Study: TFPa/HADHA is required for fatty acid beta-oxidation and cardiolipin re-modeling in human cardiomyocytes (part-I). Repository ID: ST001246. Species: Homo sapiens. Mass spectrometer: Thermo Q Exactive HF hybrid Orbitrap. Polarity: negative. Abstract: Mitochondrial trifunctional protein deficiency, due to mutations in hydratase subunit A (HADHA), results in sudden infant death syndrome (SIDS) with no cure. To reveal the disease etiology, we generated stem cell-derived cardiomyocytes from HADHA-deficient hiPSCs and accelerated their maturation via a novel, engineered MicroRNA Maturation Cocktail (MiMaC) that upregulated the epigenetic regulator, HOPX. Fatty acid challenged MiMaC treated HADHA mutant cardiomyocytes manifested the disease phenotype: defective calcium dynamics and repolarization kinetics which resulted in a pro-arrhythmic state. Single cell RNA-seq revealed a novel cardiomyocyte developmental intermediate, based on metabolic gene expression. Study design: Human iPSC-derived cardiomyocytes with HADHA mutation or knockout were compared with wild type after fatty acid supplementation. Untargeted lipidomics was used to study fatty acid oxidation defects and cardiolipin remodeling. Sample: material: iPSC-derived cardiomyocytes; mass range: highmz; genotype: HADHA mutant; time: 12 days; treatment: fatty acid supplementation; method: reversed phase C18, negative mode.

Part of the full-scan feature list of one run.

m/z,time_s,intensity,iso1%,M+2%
1277.8926,380,3.5e4,77,41
1538.1550,380,3.3e4,-,-
1570.1248,380,3.2e4,-,-
1423.1738,380,2.0e4,69,-
1586.1759,381,6.2e4,-,-
1650.1176,381,2.6e4,-,-
1622.1272,381,1.9e4,-,-
1569.1231,381,4.5e4,-,-
1606.1522,381,3.9e4,-,-
1955.3827,381,2.4e4,-,-
1766.3023,381,2.3e4,99,-
1422.1651,381,2.1e4,-,-
1209.7753,381,2.0e4,76,55
1645.1398,381,1.9e4,67,-
1617.1151,381,1.8e4,-,-
1608.1836,381,7.0e4,-,-
1216.7861,381,3.3e4,-,-
1501.1787,381,3.1e4,53,-
1347.1443,381,2.4e4,-,-
1912.3548,381,8.4e4,126,80
1638.0981,381,6.0e4,84,-
1700.2204,382,1.0e5,100,68
1609.1905,382,6.2e4,108,78
1686.2059,382,3.7e4,87,67
1317.1206,382,3.2e4,105,58
1886.3389,382,3.1e4,119,69
1915.3624,382,2.9e4,45,22
1518.1911,382,2.4e4,92,-
1593.2034,382,5.7e4,82,43
1676.1822,382,4.0e4,-,-
1294.8732,382,2.7e4,-,-
1587.1632,382,1.9e4,67,-
1335.1296,382,1.8e4,84,52
1592.1997,383,5.1e4,-,-
1677.1838,383,4.4e4,90,55
1704.2142,383,3.8e4,-,-
1648.2717,383,2.5e4,54,-
1725.2908,383,2.5e4,-,-
1633.2622,383,2.0e4,-,-
1293.8697,383,8.4e4,-,-
1647.2735,383,3.7e4,-,-
1260.7818,383,2.8e4,69,-
1214.7764,383,2.4e4,-,-
1705.2194,383,2.3e4,-,-
1724.2889,383,2.2e4,-,-
1374.8657,383,1.9e4,52,27
1632.2592,383,1.8e4,-,-
1274.7980,383,3.6e4,69,30
1636.2306,383,4.4e4,113,59
1738.2946,383,3.5e4,110,88
1373.8656,384,2.4e4,-,-
1545.2060,384,2.4e4,26,-
1450.1601,384,2.3e4,89,44
1542.1880,385,7.9e4,99,60
1504.1087,385,5.2e4,94,-
1267.1048,385,4.2e4,96,42
1627.1850,385,2.5e4,88,-
1248.7815,385,2.1e4,72,20
1650.2038,385,1.9e4,109,-
1568.2093,385,5.4e4,99,56
1476.1806,385,2.0e4,90,-
1428.0750,386,3.9e4,82,46
1293.1192,386,2.0e4,94,44
1337.8679,386,1.9e4,-,-
1506.1241,386,1.0e5,82,-
1562.1879,386,8.7e4,83,38
1483.1285,386,7.0e4,-,-
1406.0976,386,5.6e4,82,37
1587.1958,386,1.7e4,-,-
1454.0945,387,1.3e5,88,45
1590.1000,387,4.5e4,98,89
1614.1268,387,3.1e4,82,103
1502.1853,387,2.1e4,89,37
1567.0938,387,2.0e4,-,-
1392.1773,387,1.9e4,97,46
1531.1291,387,7.0e4,-,-
1539.0717,388,3.9e4,101,73
1571.1264,388,2.1e4,-,-
1564.0897,388,3.5e4,-,-
1566.0918,388,3.3e4,-,-
1618.1249,388,3.1e4,-,-
1565.0884,388,4.6e4,-,-
1538.0706,388,3.6e4,-,-
1518.1108,388,3.2e4,103,85
1543.0947,388,1.9e4,119,67
1579.1851,388,1.4e5,48,16
1600.1656,388,9.6e4,88,-
1501.1423,388,8.7e4,-,-
1522.1171,388,6.2e4,84,-
1606.0879,388,4.3e4,92,-
1658.1366,388,2.6e4,84,-
1570.1169,388,2.6e4,-,-
1562.0927,388,2.5e4,121,-
1613.1323,388,2.0e4,-,-
1488.1444,388,1.8e4,76,-
1509.1463,389,1.3e5,-,-
1500.1384,389,9.2e4,-,-
1633.1213,389,6.4e4,68,36
1630.1337,389,5.5e4,108,-
1496.1427,389,3.1e4,89,-
